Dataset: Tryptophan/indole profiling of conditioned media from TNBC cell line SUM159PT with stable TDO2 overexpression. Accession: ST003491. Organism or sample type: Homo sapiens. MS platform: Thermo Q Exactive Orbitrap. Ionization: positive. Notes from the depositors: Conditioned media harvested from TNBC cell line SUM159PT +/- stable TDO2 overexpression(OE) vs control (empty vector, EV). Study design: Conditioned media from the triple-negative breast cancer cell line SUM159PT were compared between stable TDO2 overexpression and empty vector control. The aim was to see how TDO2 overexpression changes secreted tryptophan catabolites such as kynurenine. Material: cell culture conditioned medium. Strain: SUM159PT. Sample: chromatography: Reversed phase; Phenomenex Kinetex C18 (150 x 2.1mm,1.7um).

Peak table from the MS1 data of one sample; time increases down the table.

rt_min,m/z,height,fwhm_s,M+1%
3.24,284.910,3.9e3,3,-
3.24,359.240,3.5e3,3,-
3.24,84.508,3.5e3,3,-
3.24,142.123,3.1e3,2,-
3.24,795.573,3.1e3,4,55
3.24,144.976,2.9e3,17,-
3.24,200.070,2.8e3,16,-
3.24,236.162,2.7e3,8,-
3.24,111.092,2.6e3,7,-
3.28,284.294,4.7e3,2,-
3.28,121.039,2.7e3,20,-
3.29,310.310,3.8e4,3,20
3.29,643.292,9.2e3,2,-
3.29,621.310,8.3e3,2,-
3.29,122.924,8.0e3,3,-
3.30,84.058,7.0e3,4,-
3.32,85.040,4.7e3,4,-
3.33,88.112,7.8e3,29,-
3.33,181.930,4.5e3,8,-
3.33,104.024,3.4e3,10,-
3.35,156.042,2.9e3,7,-
3.36,110.020,1.8e4,9,-
3.37,95.060,6.0e3,11,-
3.38,101.071,2.9e5,11,-
3.38,80.948,1.8e5,7,-
3.38,90.977,9.3e4,7,-
3.38,89.068,7.8e4,2,-
3.38,82.945,6.3e4,9,-
3.38,104.107,4.3e4,2,-
3.38,122.924,1.6e4,2,-
3.38,84.044,1.0e4,27,-
3.38,79.990,9.8e3,2,-
3.38,336.326,8.7e3,3,-
3.38,84.057,7.9e3,3,-
3.38,106.950,5.9e3,2,-
3.38,112.896,4.1e3,3,-
3.38,274.873,3.3e3,3,-
3.38,71.060,3.2e3,3,-
3.38,190.912,2.8e3,3,-
3.39,111.020,9.5e3,3,-
3.39,112.087,3.9e3,3,-
3.41,250.177,7.8e3,41,-
3.41,685.435,2.9e3,10,-
3.41,74.096,9.1e4,3,-
3.41,84.057,6.6e3,7,-
3.43,83.063,5.5e3,2,-
3.45,112.018,4.0e3,17,-
3.47,140.082,4.6e3,5,-
3.51,104.107,3.3e4,2,-
3.51,240.121,4.1e3,4,-
3.51,213.142,4.0e3,24,-
3.52,80.948,1.8e5,9,-
3.52,124.087,1.1e5,18,-
3.52,74.096,8.8e4,6,-
3.52,125.071,7.7e3,47,-
3.52,790.535,4.6e3,11,-
3.52,724.527,3.7e3,10,66
3.52,268.263,3.3e3,12,-
3.52,223.884,2.9e3,20,-
3.52,282.279,3.2e3,5,-
3.56,281.165,7.6e3,23,-
3.56,172.956,3.0e3,22,-
3.57,213.983,3.5e3,14,-
3.58,112.087,4.2e3,5,-
3.58,99.055,3.3e3,5,-
3.59,90.977,8.9e4,3,-
3.59,413.266,3.9e3,2,-
3.59,391.284,3.0e3,3,-
3.60,239.106,6.0e3,6,-
3.62,140.082,2.3e4,2,-
3.62,179.093,1.6e4,2,-
3.62,149.082,4.0e3,3,-
3.62,125.082,3.7e3,8,-
3.63,80.948,1.4e5,3,-
3.64,74.096,1.1e5,7,-
3.64,104.107,1.6e4,3,-
3.64,130.533,5.5e3,12,-
3.64,110.522,2.8e3,4,-
3.65,89.068,1.0e5,5,-
3.65,185.115,9.9e3,28,-
3.65,181.930,4.9e3,6,-
3.65,254.247,4.5e3,3,-
3.65,219.941,2.7e3,3,-
3.66,83.060,6.2e5,2,-
3.66,841.529,5.3e3,3,-
3.68,90.977,1.3e5,4,-
3.69,196.865,6.9e3,6,-
3.69,156.042,4.9e3,4,-
3.70,90.977,3.6e5,1,-
3.70,102.128,3.1e5,2,13
3.70,80.948,2.7e5,2,-
3.70,82.945,8.7e4,9,-
3.70,121.974,6.5e4,7,-
3.70,206.894,3.0e4,2,-
3.70,123.971,2.5e4,7,-
3.70,203.933,2.1e4,6,-
3.70,138.906,2.0e4,9,-
3.70,165.925,2.0e4,4,-
3.70,208.891,1.9e4,2,-
3.70,103.955,1.5e4,15,-
3.70,140.903,1.2e4,6,-
3.70,274.881,1.1e4,2,-
3.70,342.869,1.1e4,2,-
3.70,88.068,1.0e4,6,-
3.70,198.862,8.7e3,6,-
3.70,189.962,6.8e3,2,-
3.70,206.952,6.4e3,3,-
3.70,276.878,5.9e3,3,-
3.70,231.928,5.9e3,8,-
3.70,291.871,5.8e3,2,-
3.70,316.848,5.8e3,2,-
3.70,223.884,5.6e3,5,-
3.70,190.902,5.6e3,7,-
3.70,344.866,5.5e3,2,-
3.70,225.881,5.4e3,2,-
3.70,132.987,5.2e3,5,-
3.70,261.131,5.2e3,13,-
3.70,481.284,5.2e3,2,-
3.70,163.001,5.1e3,6,-
3.70,141.102,4.5e3,2,-
3.70,334.837,4.5e3,2,-
3.70,306.819,4.3e3,2,-
3.70,332.840,4.2e3,2,-
3.70,283.839,4.2e3,2,-
3.70,174.014,4.1e3,2,-
3.70,266.849,4.0e3,2,-
3.70,877.572,3.9e3,2,-
3.70,256.820,3.6e3,6,-
3.70,293.868,3.5e3,2,-
3.70,281.842,3.4e3,3,-
3.70,264.852,3.4e3,2,-
3.70,224.865,3.4e3,2,-
3.70,443.334,3.3e3,6,-
3.70,244.960,3.2e3,3,-
3.70,78.031,3.2e3,3,-
3.71,216.922,1.9e5,3,-
3.71,89.068,1.5e5,3,-
3.71,148.993,5.8e4,3,-
3.71,218.920,5.7e4,3,-
3.71,148.935,4.0e4,3,-
3.71,96.922,3.0e4,6,-
3.71,200.949,4.7e3,2,-
3.71,412.853,3.5e3,2,-
3.72,145.170,5.0e5,1,-
3.72,158.964,3.7e5,2,-
3.72,74.096,3.7e5,3,-
3.72,100.112,2.3e5,1,-
3.72,132.003,1.8e5,3,-
3.72,107.967,1.3e5,2,-
3.72,242.925,1.2e5,2,-
3.72,294.939,1.0e5,2,-
3.72,243.941,8.5e4,2,-
3.72,173.201,8.4e4,1,-
3.72,362.926,8.4e4,2,-
3.72,69.045,5.0e4,27,-
3.72,175.954,4.4e4,2,-
3.72,232.896,4.0e4,2,-
3.72,174.938,3.3e4,2,-
3.72,247.166,3.0e4,3,-
3.72,106.950,2.9e4,2,-
3.72,310.912,2.7e4,2,-
3.72,171.185,2.6e4,2,-
3.72,118.122,2.3e4,3,-
3.72,88.112,2.1e4,3,-
3.72,123.941,1.9e4,2,-
3.72,130.159,1.8e4,2,-
3.72,88.076,1.8e4,3,-
3.72,162.907,1.6e4,3,-
3.72,153.139,1.4e4,3,-
3.72,105.953,1.1e4,3,-
3.72,86.096,9.6e3,3,-
3.72,95.060,7.5e3,4,-
3.72,235.909,7.3e3,2,-
3.72,188.957,7.2e3,2,-
3.73,117.138,9.2e4,2,-
3.73,93.602,4.8e4,2,-
3.73,114.016,1.9e5,1,-
3.73,192.061,1.2e5,7,-
3.74,110.519,5.7e5,1,-
3.74,334.911,2.1e5,2,-
3.74,152.047,1.3e5,4,-
3.74,314.943,9.7e4,1,-
3.74,357.876,9.3e4,1,-
3.74,209.946,9.1e4,1,-
3.75,98.961,5.6e5,1,-
3.75,296.965,1.2e5,3,-
3.75,120.025,5.3e5,4,-
3.75,121.023,2.9e5,4,-
3.75,111.025,2.8e5,2,-
3.75,331.913,2.5e5,4,-
3.75,142.991,2.4e5,6,-
3.75,130.035,2.2e5,4,-
3.75,227.010,1.9e5,5,-
3.75,271.916,1.8e5,5,-
3.75,114.518,1.7e5,1,-
3.75,340.905,1.4e5,2,-
3.75,173.067,1.2e5,3,-
3.75,187.981,8.9e4,2,-
3.75,407.824,8.6e4,2,-
3.76,140.996,6.2e5,5,-
3.76,164.067,5.9e5,13,18
3.76,94.545,5.8e5,3,-
3.76,165.991,5.7e5,5,-
3.76,182.022,5.5e5,5,-
3.76,112.020,5.1e5,4,-
3.76,312.942,4.9e5,5,-
3.76,134.530,4.3e5,4,-
3.76,91.006,4.2e5,5,-
3.76,188.978,4.2e5,6,-
3.76,204.020,3.7e5,3,-
3.76,137.998,3.5e5,5,-
3.76,327.918,3.3e5,4,-
3.76,332.910,3.3e5,4,27
3.76,336.909,3.0e5,3,-
3.76,134.031,2.3e5,2,-
3.76,184.017,2.1e5,5,-
3.76,289.888,2.1e5,4,-
3.76,125.038,1.8e5,27,-
3.76,138.541,1.5e5,3,-
3.76,115.516,1.4e5,2,-
3.76,149.953,1.2e5,5,-
3.76,178.006,1.1e5,3,-
3.76,286.891,1.1e5,4,-
3.76,162.993,1.1e5,3,-
3.76,762.591,8.9e4,1,-
3.76,172.976,6.4e4,2,-
3.76,225.029,6.1e4,2,-
3.76,211.010,3.3e5,4,-
3.76,219.032,2.9e5,2,-
3.76,322.883,1.4e5,5,-
3.76,187.007,1.3e5,5,-
3.76,168.994,8.6e4,5,-
3.76,319.888,8.3e4,2,-
3.76,432.719,8.3e4,2,-
3.77,215.983,5.0e5,5,-
3.77,152.489,1.1e5,2,-
3.77,317.889,8.9e4,4,-
3.77,102.509,5.7e5,4,-
3.77,213.011,5.2e5,4,-
3.77,96.960,3.6e5,2,-
3.77,217.007,2.3e5,4,-
3.77,415.762,2.1e5,4,-
3.77,786.600,2.0e5,4,67
3.77,114.518,2.0e5,4,-
3.77,210.016,1.5e5,4,-
3.77,206.014,1.3e5,5,-
3.77,246.861,1.2e5,3,-
3.77,207.501,9.4e4,6,-
3.78,93.504,6.2e5,4,-
3.78,125.529,5.0e5,7,-
3.78,194.975,5.0e5,5,-
3.78,326.919,4.8e5,4,-
3.78,171.985,4.7e5,4,-
3.78,443.719,4.2e5,3,70
3.78,175.492,4.1e5,5,-
3.78,420.763,4.0e5,4,71
3.78,90.005,3.8e5,5,-
3.78,129.536,3.5e5,5,-
3.78,69.993,3.3e5,4,-
3.78,174.999,3.0e5,6,-
3.78,173.981,2.9e5,4,-
3.78,72.937,2.9e5,2,-
3.78,108.523,2.2e5,4,-
3.78,227.015,2.1e5,5,-
3.78,134.032,2.1e5,2,-
3.78,124.543,2.0e5,4,-
3.78,125.972,1.9e5,6,-
3.78,108.524,1.9e5,3,-
3.78,219.976,1.6e5,10,-
3.78,316.891,1.5e5,4,-
3.78,338.906,1.3e5,4,-
3.78,187.984,1.1e5,3,-
3.78,202.010,1.1e5,8,-
3.78,407.755,6.1e5,4,47
3.78,122.964,6.1e5,4,-
3.78,97.076,5.6e5,14,-
3.78,217.979,5.2e5,10,-
3.78,119.014,5.1e5,12,-
3.78,161.995,4.8e5,4,-
3.78,103.507,4.7e5,3,-
3.78,192.022,4.0e5,9,-
3.78,94.502,3.9e5,4,-
3.78,455.719,3.8e5,4,69
3.78,113.518,3.4e5,6,-
3.78,91.008,3.3e5,4,-
3.78,162.984,3.3e5,9,-
3.78,193.504,3.2e5,6,-
3.78,131.021,3.0e5,2,-
3.78,760.584,3.0e5,5,51
3.78,100.956,3.0e5,5,-
3.78,104.507,2.5e5,5,-
3.78,215.008,2.5e5,4,-
3.78,95.502,2.4e5,5,-
3.78,175.980,2.4e5,3,-
3.78,734.568,2.4e5,4,62
3.78,118.028,2.3e5,5,-
3.78,191.014,2.3e5,5,-
3.78,117.529,1.8e5,5,-
3.78,189.489,1.6e5,6,-
3.78,856.511,1.5e5,5,-
3.78,285.893,1.5e5,5,-
3.78,223.014,1.5e5,4,-
3.78,164.991,1.5e5,3,-
3.78,103.032,1.4e5,2,-
3.78,123.046,1.3e5,4,-
3.78,92.005,1.2e5,6,-
3.78,184.010,1.1e5,4,-
3.78,197.001,1.1e5,3,-
3.79,199.015,5.4e5,8,-
3.79,96.961,4.9e5,4,-
3.79,415.260,4.8e5,4,-
3.79,142.983,4.7e5,5,-
3.79,237.019,4.2e5,5,-
3.79,101.071,4.1e5,14,-
3.79,222.016,3.7e5,3,-
3.79,145.980,3.2e5,5,-
3.79,211.987,3.0e5,7,-
3.79,102.532,2.9e5,5,-
3.79,161.494,2.9e5,4,-
3.79,139.963,2.6e5,5,-
3.79,150.988,2.6e5,4,-
3.79,92.503,2.5e5,5,-
3.79,173.960,2.3e5,5,-
3.79,166.004,2.2e5,5,-
3.79,176.952,2.2e5,14,-
3.79,169.006,2.0e5,3,-
3.79,431.719,1.9e5,4,-
3.79,313.928,1.8e5,6,-
3.79,124.041,1.8e5,9,-
3.79,196.993,1.7e5,5,-
3.79,832.511,1.6e5,5,56
3.79,242.022,1.6e5,7,-
3.79,234.459,1.5e5,5,-
3.79,147.993,1.5e5,4,-
3.79,133.926,1.3e5,4,-
3.79,89.011,1.3e5,8,-
3.79,82.022,1.3e5,9,-
3.79,193.006,9.1e4,4,-
3.79,200.012,6.3e5,10,-
3.79,180.044,5.6e5,8,-
3.79,117.959,5.0e5,17,-
3.79,168.998,4.8e5,7,-
3.79,195.020,4.3e5,6,-
3.79,133.993,4.2e5,5,-
3.79,135.992,4.0e5,5,-
3.79,320.884,3.6e5,5,-
3.79,137.037,3.4e5,6,-
3.79,157.994,3.3e5,9,-
3.79,129.959,3.0e5,5,-
3.79,124.087,2.5e5,8,-
3.79,224.988,2.4e5,5,-
3.79,164.981,2.3e5,5,-
3.79,131.023,2.3e5,5,-
3.79,201.991,2.1e5,4,-
3.79,125.964,2.0e5,6,-
3.79,184.013,2.0e5,5,-
3.79,221.993,1.8e5,3,-
3.79,354.931,1.5e5,7,-
3.79,159.989,1.4e5,4,-
3.79,95.060,1.4e5,10,-
3.79,115.527,1.4e5,5,-
3.79,131.539,1.4e5,5,-
3.79,89.002,1.2e5,4,-
3.79,143.011,1.2e5,9,-
3.80,160.983,5.1e5,12,-
3.80,178.026,2.1e5,4,-
3.80,95.973,1.7e5,4,-
3.80,67.996,1.4e5,4,-
3.80,166.980,1.4e5,5,-
3.80,319.888,7.0e4,2,-
3.80,188.511,1.2e5,10,-
3.80,69.495,1.2e5,4,-
3.80,225.029,1.1e5,4,-
3.81,98.961,5.6e5,4,-
3.81,112.967,5.2e5,31,-
3.81,100.011,4.2e5,6,-
3.81,119.523,3.5e5,5,-
3.81,159.969,2.0e5,5,-
3.81,112.023,2.0e5,2,-
3.81,299.912,1.8e5,3,-
3.81,166.486,1.8e5,4,-
3.81,126.955,1.7e5,7,-
3.81,179.506,1.2e5,7,-
3.81,82.065,9.3e4,13,-
3.81,197.979,7.9e4,3,-
3.81,241.001,5.8e5,3,-
3.81,174.957,4.6e5,13,-
3.81,114.967,3.9e5,9,-
3.81,170.961,3.6e5,7,-
3.81,131.929,3.5e5,5,-
3.81,110.008,3.3e5,6,-
3.81,110.033,3.0e5,2,-
3.81,202.509,2.8e5,5,-
3.81,129.524,2.3e5,2,-
3.81,127.967,2.2e5,4,-
3.81,244.997,1.7e5,4,-
3.81,184.003,1.7e5,3,-
3.81,167.982,1.6e5,5,-
3.81,212.986,1.6e5,14,-
3.81,247.943,1.5e5,6,-
